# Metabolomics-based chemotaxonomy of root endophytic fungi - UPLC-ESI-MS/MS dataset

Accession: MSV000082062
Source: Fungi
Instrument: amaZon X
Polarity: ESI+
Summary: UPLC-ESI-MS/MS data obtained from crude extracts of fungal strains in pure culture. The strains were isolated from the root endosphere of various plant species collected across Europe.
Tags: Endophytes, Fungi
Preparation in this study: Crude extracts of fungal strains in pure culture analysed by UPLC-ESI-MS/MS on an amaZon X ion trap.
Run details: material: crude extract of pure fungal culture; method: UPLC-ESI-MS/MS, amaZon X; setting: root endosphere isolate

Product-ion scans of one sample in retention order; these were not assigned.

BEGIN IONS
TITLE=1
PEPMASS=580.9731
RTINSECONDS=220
227.987 6
253.998 10
271.019 6
272.051 26
302.038 100
303.031 14
333.027 3
335.070 3
450.012 6
452.074 5
488.035 5
530.035 3
548.988 12
550.032 5
END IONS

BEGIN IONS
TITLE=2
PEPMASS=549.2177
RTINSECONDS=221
410.980 8
438.048 43
439.038 100
440.076 24
441.048 13
452.009 6
488.084 6
503.032 9
506.043 8
520.014 10
521.020 17
530.012 6
531.034 40
531.984 16
END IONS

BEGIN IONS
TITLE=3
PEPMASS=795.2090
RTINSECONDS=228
505.068 20
513.023 22
514.037 34
514.979 17
516.103 17
530.037 27
548.071 100
549.156 17
585.105 20
761.154 28
774.710 18
775.101 19
775.885 22
776.157 19
END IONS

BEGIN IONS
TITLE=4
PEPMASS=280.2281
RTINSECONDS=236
133.080 20
159.094 21
161.029 100
177.081 23
179.030 48
180.033 47
187.032 37
191.998 31
202.052 37
205.064 57
208.051 73
220.029 20
261.003 22
262.063 19
END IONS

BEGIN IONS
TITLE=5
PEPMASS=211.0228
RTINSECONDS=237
124.963 13
147.169 11
148.974 25
153.109 16
167.020 23
177.073 45
182.974 20
191.066 97
191.936 27
192.982 100
193.929 15
194.143 16
205.835 11
206.242 17
END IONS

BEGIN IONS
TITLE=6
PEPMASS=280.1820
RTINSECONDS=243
159.072 20
161.039 50
177.030 29
178.088 22
179.095 23
180.009 100
187.068 57
202.067 44
205.001 52
208.035 71
220.024 24
248.056 22
261.062 22
262.063 21
END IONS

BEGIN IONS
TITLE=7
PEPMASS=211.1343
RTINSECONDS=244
127.048 16
135.022 11
138.092 16
155.131 53
158.991 16
166.043 18
167.077 24
173.061 13
179.022 34
181.117 100
183.070 60
191.050 84
191.992 68
193.150 11
END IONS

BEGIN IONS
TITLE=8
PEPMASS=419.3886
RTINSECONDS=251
165.040 8
274.088 33
275.090 6
292.071 27
300.097 25
301.072 6
345.018 6
346.101 6
383.174 6
387.112 9
391.215 9
400.070 14
401.125 100
402.144 18
END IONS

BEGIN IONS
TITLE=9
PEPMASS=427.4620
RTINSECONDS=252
201.124 81
226.153 54
227.073 100
253.104 78
263.093 47
271.102 66
272.118 36
281.130 37
282.131 38
293.117 78
300.143 75
305.103 39
311.122 76
409.190 71
END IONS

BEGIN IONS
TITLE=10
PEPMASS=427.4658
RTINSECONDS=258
201.056 80
213.090 35
226.140 35
227.070 100
253.032 78
271.044 48
272.128 37
293.102 92
300.180 55
311.123 38
339.197 40
385.138 36
409.156 60
410.123 43
END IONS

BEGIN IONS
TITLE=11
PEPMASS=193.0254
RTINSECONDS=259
132.896 37
149.147 9
163.017 100
163.931 44
173.006 65
173.181 20
END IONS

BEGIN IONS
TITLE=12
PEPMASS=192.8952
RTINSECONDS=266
129.147 34
135.131 43
163.076 35
173.058 100
176.991 21
181.960 28
END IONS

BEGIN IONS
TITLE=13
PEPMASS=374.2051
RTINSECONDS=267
225.058 15
242.001 18
253.098 22
274.019 38
275.049 15
328.123 19
342.130 37
343.090 22
345.134 46
346.128 20
354.048 54
355.089 100
356.110 83
357.079 28
END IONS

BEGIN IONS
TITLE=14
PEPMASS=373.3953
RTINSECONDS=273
179.110 5
200.120 4
218.125 14
225.136 42
226.122 7
228.079 13
253.107 100
254.110 12
307.168 4
327.200 7
345.143 50
346.173 9
355.168 62
356.129 15
END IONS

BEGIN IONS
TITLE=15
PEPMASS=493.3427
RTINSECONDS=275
231.019 16
259.025 19
344.098 7
358.126 100
359.049 12
376.150 13
404.116 21
405.025 10
427.039 6
460.167 8
474.133 34
475.182 79
476.093 26
477.155 11
END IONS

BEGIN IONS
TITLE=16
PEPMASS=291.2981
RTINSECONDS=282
258.995 100
259.970 15
273.007 25
274.017 3
END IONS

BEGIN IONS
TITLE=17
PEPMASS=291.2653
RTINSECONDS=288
200.022 1
204.994 2
230.932 2
259.004 100
259.991 11
271.109 5
272.092 3
273.056 30
274.052 3
END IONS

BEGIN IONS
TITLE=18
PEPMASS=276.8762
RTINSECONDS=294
185.082 9
186.083 8
191.025 37
203.029 11
217.066 21
227.013 15
231.075 9
243.042 11
245.013 53
246.029 5
249.077 100
257.056 10
258.096 10
259.053 83
END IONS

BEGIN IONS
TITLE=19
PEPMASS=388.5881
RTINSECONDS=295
242.023 35
244.941 6
256.015 8
274.054 44
347.005 6
348.991 22
353.010 8
356.111 100
357.111 20
368.990 7
370.129 18
371.047 24
371.957 9
372.258 6
END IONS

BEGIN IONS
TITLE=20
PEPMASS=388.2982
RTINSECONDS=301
219.105 11
242.023 56
245.012 12
256.066 10
262.997 14
274.078 100
275.091 16
346.977 14
353.018 19
356.143 55
357.096 11
369.176 25
370.151 29
371.067 68
END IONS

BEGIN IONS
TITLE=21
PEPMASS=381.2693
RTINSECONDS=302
157.112 100
227.112 60
247.089 35
259.064 42
265.077 26
273.133 34
274.098 27
277.096 62
293.132 46
303.096 49
335.199 28
353.176 48
362.032 36
363.113 90
END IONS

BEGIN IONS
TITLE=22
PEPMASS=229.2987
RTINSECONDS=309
100.115 7
142.959 16
147.085 7
167.035 29
167.924 18
169.065 6
181.075 7
183.013 53
184.027 21
188.084 6
209.086 100
210.104 20
211.117 11
227.022 11
END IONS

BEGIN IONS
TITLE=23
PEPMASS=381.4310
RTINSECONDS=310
271.112 24
274.171 17
275.148 20
277.076 23
285.132 55
293.158 19
303.143 61
317.216 39
321.170 33
335.127 39
345.147 22
362.083 47
363.160 100
364.154 29
END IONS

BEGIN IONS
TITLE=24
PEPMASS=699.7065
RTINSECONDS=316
534.922 2
590.970 1
623.890 2
624.925 2
626.870 3
644.877 4
646.801 2
662.901 5
663.939 2
679.344 2
679.901 88
680.882 21
681.831 100
682.809 26
END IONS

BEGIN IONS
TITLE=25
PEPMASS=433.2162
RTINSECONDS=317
195.121 41
196.233 4
223.093 100
224.025 8
224.200 5
251.048 58
251.859 5
397.151 14
398.160 6
414.139 11
415.103 34
416.141 11
417.105 5
425.711 4
END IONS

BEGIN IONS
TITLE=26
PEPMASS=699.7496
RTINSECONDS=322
430.138 11
637.055 6
638.032 7
662.206 6
663.191 6
664.116 10
679.805 82
680.041 17
680.888 47
681.180 17
681.831 100
682.250 12
682.863 39
683.217 6
END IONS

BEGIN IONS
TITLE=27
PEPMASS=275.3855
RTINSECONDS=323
147.028 13
159.039 8
177.038 13
187.041 8
201.085 12
213.153 11
229.089 10
231.061 7
233.081 30
243.048 100
243.991 7
247.058 14
257.074 51
258.109 9
END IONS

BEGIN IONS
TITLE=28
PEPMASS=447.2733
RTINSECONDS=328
181.174 3
209.151 30
210.127 7
237.107 100
238.123 13
265.082 29
266.081 3
409.162 2
411.151 6
412.114 2
427.158 6
428.192 3
429.158 13
430.118 3
END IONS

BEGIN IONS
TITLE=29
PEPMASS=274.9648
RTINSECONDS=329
187.059 13
213.028 15
215.085 11
227.055 12
229.080 13
231.078 9
233.010 9
241.985 9
242.987 100
245.095 14
246.135 17
247.159 23
255.045 12
257.037 33
END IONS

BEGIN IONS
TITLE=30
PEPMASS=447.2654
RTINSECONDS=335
209.127 44
237.114 100
238.173 12
261.120 15
265.078 27
307.091 13
368.158 11
409.204 17
410.146 21
411.170 23
427.177 56
428.160 81
429.168 67
430.068 20
END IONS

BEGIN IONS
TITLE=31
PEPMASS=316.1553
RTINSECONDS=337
189.022 6
255.125 17
256.135 6
257.035 7
269.127 8
273.001 7
282.067 8
284.030 100
285.077 13
296.042 12
296.334 10
297.098 57
298.034 65
299.056 18
END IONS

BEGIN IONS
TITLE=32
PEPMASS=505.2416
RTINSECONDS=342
267.138 24
295.095 100
296.143 20
318.021 5
323.107 37
324.152 5
378.014 21
380.002 6
443.228 4
469.188 4
486.021 7
487.196 12
488.174 9
489.121 5
END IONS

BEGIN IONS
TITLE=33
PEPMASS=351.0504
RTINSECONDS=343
261.054 11
289.102 10
291.020 11
293.055 10
303.040 18
305.056 19
313.122 9
314.978 10
321.092 22
331.075 59
331.989 15
332.203 12
333.039 100
334.064 24
END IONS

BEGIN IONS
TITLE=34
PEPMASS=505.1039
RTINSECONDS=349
200.996 21
295.139 54
317.982 45
319.972 26
323.125 18
325.067 23
378.010 90
378.978 18
380.036 64
459.183 17
485.203 47
486.132 94
487.191 100
488.128 58
END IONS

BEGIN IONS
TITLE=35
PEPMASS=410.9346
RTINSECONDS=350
226.117 26
227.120 43
259.077 24
260.192 18
271.164 45
272.169 100
333.166 19
351.134 26
365.157 22
375.162 25
391.140 66
392.137 30
393.139 98
394.161 26
END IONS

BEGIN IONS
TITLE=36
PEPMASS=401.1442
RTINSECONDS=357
217.131 12
235.090 13
275.044 26
337.198 10
347.161 15
353.175 12
355.187 14
365.194 47
366.217 10
369.113 11
381.175 27
382.125 14
383.184 100
384.291 19
END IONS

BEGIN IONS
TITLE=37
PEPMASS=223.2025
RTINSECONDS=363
119.112 10
122.063 19
150.997 12
161.139 14
177.180 20
178.032 13
181.095 100
182.085 14
185.016 16
188.838 16
193.021 12
195.075 25
203.130 50
204.930 40
END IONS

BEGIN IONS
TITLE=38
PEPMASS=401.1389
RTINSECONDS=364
217.071 26
275.056 85
321.154 16
323.099 14
337.189 14
339.148 23
341.107 17
353.191 18
363.142 18
365.237 24
369.136 58
381.161 100
382.124 35
383.167 76
END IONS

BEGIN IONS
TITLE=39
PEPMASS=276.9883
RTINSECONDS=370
185.046 7
191.033 30
203.017 8
217.075 40
227.028 21
229.108 4
243.050 14
244.074 4
245.069 43
249.062 69
250.051 6
257.049 9
259.039 100
260.079 9
END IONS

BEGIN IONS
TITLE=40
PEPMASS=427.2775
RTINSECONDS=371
287.087 10
313.135 11
335.115 11
349.228 24
363.155 10
367.152 16
381.175 15
384.078 10
390.164 14
391.192 27
407.197 26
408.136 49
409.148 100
410.123 16
END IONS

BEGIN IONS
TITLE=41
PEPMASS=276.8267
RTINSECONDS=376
190.994 14
215.119 11
216.987 13
228.804 10
229.099 8
231.158 9
243.017 100
244.007 21
245.004 29
247.098 7
249.035 21
257.085 29
258.046 16
259.057 35
END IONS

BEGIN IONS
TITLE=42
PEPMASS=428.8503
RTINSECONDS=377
243.111 18
259.104 14
261.102 11
363.200 11
367.146 12
369.146 15
381.160 16
391.127 25
392.173 11
393.115 10
395.008 13
409.148 100
410.197 27
411.131 27
END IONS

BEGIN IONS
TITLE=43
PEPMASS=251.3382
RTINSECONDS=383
111.082 15
139.059 100
159.110 14
167.024 73
168.061 83
169.067 12
173.155 13
175.167 13
191.071 23
192.978 15
205.082 30
208.012 14
209.062 67
233.075 50
END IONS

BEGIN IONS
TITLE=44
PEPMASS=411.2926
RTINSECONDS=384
209.098 9
227.135 49
243.051 12
271.101 11
305.180 12
333.172 15
347.108 11
349.153 7
351.141 19
365.159 19
375.138 29
391.182 17
393.162 100
394.153 18
END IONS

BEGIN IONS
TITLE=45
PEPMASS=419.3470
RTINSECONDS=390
301.105 6
303.168 7
319.193 8
320.129 8
325.247 5
342.170 7
365.236 20
382.246 13
383.215 67
384.243 14
400.255 18
401.215 100
402.243 26
403.152 7
END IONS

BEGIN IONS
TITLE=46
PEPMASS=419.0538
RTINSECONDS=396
215.143 9
225.067 7
231.148 8
243.120 15
273.128 8
307.134 8
335.244 8
353.141 8
365.190 22
381.211 29
383.162 36
399.189 100
400.135 22
401.233 48
END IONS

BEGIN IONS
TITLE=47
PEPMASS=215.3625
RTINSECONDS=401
155.197 7
157.090 11
167.022 3
171.047 10
173.179 3
174.084 2
177.116 3
182.090 11
185.207 2
195.115 9
197.083 100
198.193 4
199.991 5
202.772 6
END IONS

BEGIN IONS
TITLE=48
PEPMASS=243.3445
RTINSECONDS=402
157.145 2
173.102 2
183.087 3
185.088 1
197.086 10
197.205 2
199.086 3
201.113 9
213.064 2
215.114 100
216.134 2
223.080 1
224.108 2
225.075 28
END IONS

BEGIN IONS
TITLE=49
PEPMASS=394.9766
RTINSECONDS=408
243.106 13
255.139 18
291.131 17
293.131 18
319.198 20
331.127 31
333.199 32
335.161 25
337.149 26
349.187 32
359.165 21
375.151 38
377.161 100
378.139 25
END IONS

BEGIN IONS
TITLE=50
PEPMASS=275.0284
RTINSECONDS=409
213.053 9
225.085 5
227.144 8
228.978 6
231.097 11
243.018 100
244.087 6
245.155 15
246.056 5
255.180 9
256.030 6
256.230 5
257.020 20
260.134 8
END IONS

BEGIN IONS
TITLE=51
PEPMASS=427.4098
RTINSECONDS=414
303.109 7
321.171 8
331.166 8
349.188 12
363.150 9
367.161 25
368.130 9
373.159 7
381.163 15
385.215 7
391.139 28
392.142 9
409.139 100
410.151 16
END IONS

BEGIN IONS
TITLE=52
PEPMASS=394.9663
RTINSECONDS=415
243.120 27
255.079 26
291.127 28
293.209 23
331.176 39
333.150 25
335.138 41
337.181 29
349.175 48
359.126 34
375.146 100
376.141 32
377.168 98
378.226 24
END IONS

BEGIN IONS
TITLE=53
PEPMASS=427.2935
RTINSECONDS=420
241.074 14
321.203 11
323.126 10
363.085 14
367.180 24
369.128 11
381.170 33
391.124 29
392.127 11
399.207 28
407.192 21
408.159 13
409.154 100
410.200 16
END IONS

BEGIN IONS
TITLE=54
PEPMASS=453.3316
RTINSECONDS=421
205.084 38
269.110 11
285.137 14
287.136 13
302.106 100
303.134 34
304.081 8
337.119 10
381.167 8
391.186 22
409.225 10
435.182 39
436.184 28
437.195 20
END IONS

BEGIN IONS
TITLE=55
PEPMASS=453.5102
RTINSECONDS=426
285.136 8
302.131 11
377.170 84
378.189 25
379.107 3
391.207 3
395.141 49
396.173 12
417.174 25
418.175 4
434.197 3
435.173 100
436.154 31
437.186 4
END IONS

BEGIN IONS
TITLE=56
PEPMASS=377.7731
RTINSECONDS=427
291.145 7
299.148 7
303.175 7
313.099 7
317.190 11
319.149 19
331.174 100
332.153 23
333.187 8
335.192 10
341.131 13
349.171 7
359.160 75
360.165 15
END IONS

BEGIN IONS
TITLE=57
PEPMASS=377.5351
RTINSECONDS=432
283.057 6
299.160 6
313.217 10
315.178 7
317.154 18
319.154 19
331.158 70
332.188 9
333.209 15
341.144 21
349.152 10
358.139 11
359.140 100
360.132 14
END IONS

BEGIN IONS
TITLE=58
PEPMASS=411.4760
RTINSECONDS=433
217.056 10
227.109 12
243.167 11
272.087 10
305.149 9
311.158 8
333.162 12
351.214 15
365.200 16
366.074 7
375.189 23
392.172 100
393.170 98
394.166 21
END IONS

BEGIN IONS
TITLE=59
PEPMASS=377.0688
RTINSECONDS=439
299.110 15
313.200 17
315.173 17
317.189 17
319.143 25
331.191 100
332.149 12
333.115 14
341.174 29
349.113 13
357.172 51
358.174 12
359.159 95
360.159 19
END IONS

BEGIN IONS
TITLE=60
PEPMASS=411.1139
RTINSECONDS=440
227.156 3
244.093 3
291.138 3
347.166 4
349.115 3
351.172 3
363.176 3
365.131 6
375.156 8
376.137 4
391.151 100
392.168 31
393.150 16
394.136 3
END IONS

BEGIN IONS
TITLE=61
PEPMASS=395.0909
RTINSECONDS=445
243.140 16
255.100 8
291.138 13
317.143 8
331.199 17
333.136 24
335.178 12
347.176 23
349.201 19
357.133 20
359.190 12
375.173 100
376.155 32
377.181 43
END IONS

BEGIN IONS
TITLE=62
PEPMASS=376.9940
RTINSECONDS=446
313.162 26
315.149 30
316.189 16
317.180 20
319.135 19
329.172 43
330.130 20
331.173 100
333.152 26
341.167 16
347.151 48
357.117 63
358.179 21
359.151 83
END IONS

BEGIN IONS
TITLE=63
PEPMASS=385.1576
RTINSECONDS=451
189.134 5
213.124 4
215.160 6
231.133 7
255.191 5
291.243 5
309.206 4
321.258 9
337.256 9
339.246 14
349.214 25
350.222 5
367.209 100
368.238 29
END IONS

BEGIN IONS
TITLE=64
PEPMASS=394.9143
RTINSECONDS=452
225.123 17
241.103 37
243.129 100
291.135 24
317.133 18
331.211 25
333.152 18
335.131 29
347.185 25
349.175 48
359.141 21
375.152 77
376.156 23
377.203 93
END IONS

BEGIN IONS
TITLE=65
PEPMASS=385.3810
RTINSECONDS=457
201.126 7
213.137 4
215.121 5
231.074 8
235.130 4
255.127 3
321.259 8
322.214 3
337.231 7
339.259 15
349.243 19
350.227 7
367.226 100
368.226 23
END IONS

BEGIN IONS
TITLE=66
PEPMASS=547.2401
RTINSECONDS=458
337.227 2
339.257 1
349.168 2
350.239 2
359.988 2
367.238 14
368.301 5
385.227 100
386.238 16
391.304 1
420.041 6
422.034 2
511.218 1
529.128 3
END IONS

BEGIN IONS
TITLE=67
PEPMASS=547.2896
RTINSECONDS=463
349.217 2
360.023 4
362.062 2
367.244 10
368.227 4
385.237 100
386.243 25
420.037 20
421.083 5
421.987 9
527.354 3
528.084 2
529.184 6
530.203 2
END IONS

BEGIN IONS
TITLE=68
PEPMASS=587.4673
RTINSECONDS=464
346.116 9
353.055 14
364.004 14
407.290 13
424.203 14
425.233 100
426.306 26
468.167 11
541.209 11
542.083 12
551.166 11
559.219 20
569.224 31
570.128 14
END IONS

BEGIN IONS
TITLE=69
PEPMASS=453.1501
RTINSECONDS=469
267.115 7
379.092 5
391.176 14
393.160 7
395.146 10
407.187 8
415.166 5
417.176 45
418.185 6
433.204 31
434.117 10
435.185 100
436.179 33
437.097 5
END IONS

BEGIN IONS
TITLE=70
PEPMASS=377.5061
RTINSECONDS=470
261.132 12
275.132 10
279.179 10
303.180 13
313.171 15
317.173 25
319.169 14
331.186 94
332.190 21
333.160 11
341.170 16
349.189 14
359.176 100
360.160 22
END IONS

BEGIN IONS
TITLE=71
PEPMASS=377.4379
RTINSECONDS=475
275.110 11
291.109 16
303.214 19
313.193 12
315.154 11
317.210 17
318.186 12
319.125 22
331.180 90
332.179 32
341.172 16
349.184 16
359.189 100
360.140 21
END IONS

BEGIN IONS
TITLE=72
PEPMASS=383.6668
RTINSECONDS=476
243.103 10
265.173 8
283.161 8
305.233 10
307.050 9
321.180 10
323.208 12
337.181 22
338.167 13
347.168 19
364.211 43
365.218 100
366.150 12
367.195 9
END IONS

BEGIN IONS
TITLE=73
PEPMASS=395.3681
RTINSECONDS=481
241.140 28
243.155 70
244.115 18
291.124 17
307.173 24
317.168 18
319.162 14
331.162 17
335.135 28
337.166 26
349.180 42
359.188 31
377.159 100
378.158 24
END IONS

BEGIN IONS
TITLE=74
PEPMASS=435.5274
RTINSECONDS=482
267.112 7
285.101 5
361.157 4
373.198 16
379.163 5
390.155 6
391.195 100
392.171 20
393.178 5
399.193 4
416.215 6
417.184 69
418.224 17
419.153 13
END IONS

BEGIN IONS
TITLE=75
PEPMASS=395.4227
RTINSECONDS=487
243.099 45
289.128 19
293.137 21
317.168 24
331.126 22
333.166 20
335.186 38
336.165 19
337.170 24
349.192 39
359.172 45
375.187 28
377.171 100
378.137 26
END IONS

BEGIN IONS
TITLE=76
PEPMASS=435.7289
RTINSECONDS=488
267.099 1
268.275 1
373.214 5
375.196 100
389.221 2
390.226 1
391.197 24
392.186 7
393.201 1
401.175 1
416.208 1
417.182 14
418.197 3
419.135 40
END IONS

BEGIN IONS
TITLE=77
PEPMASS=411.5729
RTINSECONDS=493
227.122 11
259.108 7
297.126 7
335.139 7
347.135 10
351.163 16
353.132 10
357.115 7
365.181 17
375.185 21
392.154 7
393.151 100
394.160 21
395.187 6
END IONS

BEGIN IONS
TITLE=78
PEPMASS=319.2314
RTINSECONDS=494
203.050 5
217.059 7
231.027 31
249.050 12
255.120 4
257.159 9
265.089 11
267.072 17
275.139 6
283.083 90
284.095 4
299.131 8
301.107 100
302.119 7
END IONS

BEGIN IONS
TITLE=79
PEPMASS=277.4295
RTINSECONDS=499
121.133 22
135.102 21
149.159 18
161.094 17
171.094 20
175.105 30
189.088 23
193.078 29
207.107 56
217.158 50
221.138 24
231.157 20
241.159 89
259.163 100
END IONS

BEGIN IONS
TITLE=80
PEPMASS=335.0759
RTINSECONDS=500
183.103 1
221.109 1
259.135 4
275.185 4
277.176 1
287.127 2
289.132 3
291.161 3
303.132 1
305.127 2
315.143 12
316.177 2
317.180 100
318.195 18
END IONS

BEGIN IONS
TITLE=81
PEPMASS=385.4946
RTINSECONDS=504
201.144 14
203.158 16
213.140 13
215.168 22
217.122 10
229.146 10
231.079 18
255.182 12
309.199 12
321.232 25
339.244 23
349.211 51
367.225 100
368.229 26
END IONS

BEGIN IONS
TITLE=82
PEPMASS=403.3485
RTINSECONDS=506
187.089 4
201.209 6
203.097 4
215.154 4
235.108 5
321.235 4
337.199 4
339.236 6
349.235 19
350.230 4
367.228 67
368.254 12
385.229 100
386.239 26
END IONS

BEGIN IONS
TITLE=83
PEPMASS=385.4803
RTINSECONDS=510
201.158 13
203.080 10
213.159 14
215.145 22
231.090 21
267.187 10
321.225 11
337.195 16
339.184 13
349.266 38
350.266 11
366.203 10
367.228 100
368.227 22
END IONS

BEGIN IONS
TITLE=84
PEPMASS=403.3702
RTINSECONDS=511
199.107 4
201.126 5
235.113 4
257.140 5
321.188 5
337.269 6
339.255 8
349.205 18
350.235 6
357.244 7
367.233 56
368.288 14
385.228 100
386.219 25
END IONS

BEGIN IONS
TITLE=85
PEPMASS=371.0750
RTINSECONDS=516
197.117 10
223.114 8
237.156 9
241.138 64
242.122 9
307.198 48
308.165 13
309.185 7
317.174 10
335.157 61
336.143 12
351.273 6
353.154 100
354.168 19
END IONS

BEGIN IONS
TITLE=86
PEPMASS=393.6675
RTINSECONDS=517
243.079 44
255.097 100
263.058 13
275.056 15
289.142 12
309.112 12
331.186 13
333.118 22
335.138 22
349.184 29
359.130 16
375.163 53
376.197 14
377.133 45
END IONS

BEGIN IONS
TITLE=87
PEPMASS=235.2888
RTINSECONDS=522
131.081 35
144.114 22
147.136 38
157.115 39
159.113 100
161.089 27
175.103 42
176.122 25
185.073 57
189.074 84
191.085 71
193.095 19
203.100 50
207.110 39
END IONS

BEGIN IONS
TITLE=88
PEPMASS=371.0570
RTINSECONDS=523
199.215 9
227.135 10
237.090 14
241.129 56
293.093 9
305.167 9
307.133 31
309.106 13
323.163 29
333.163 16
335.135 44
351.211 100
352.203 14
353.146 83
END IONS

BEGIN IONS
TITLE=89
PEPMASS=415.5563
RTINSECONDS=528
117.105 3
119.094 100
120.067 13
127.042 7
133.063 23
247.107 6
258.882 4
277.041 10
278.041 5
279.088 6
295.042 43
296.066 4
397.162 21
398.167 7
END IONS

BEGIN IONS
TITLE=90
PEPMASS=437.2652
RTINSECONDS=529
169.071 7
237.179 6
292.991 5
303.079 100
304.108 16
361.119 6
377.072 7
391.139 21
392.201 13
407.190 7
417.171 12
418.224 11
419.090 7
420.277 7
END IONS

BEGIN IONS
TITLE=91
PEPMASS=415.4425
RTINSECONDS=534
119.081 100
119.984 6
133.042 25
247.050 15
259.046 7
277.019 14
279.095 7
295.065 36
338.133 9
373.229 7
395.116 25
396.170 15
397.191 24
399.207 7
END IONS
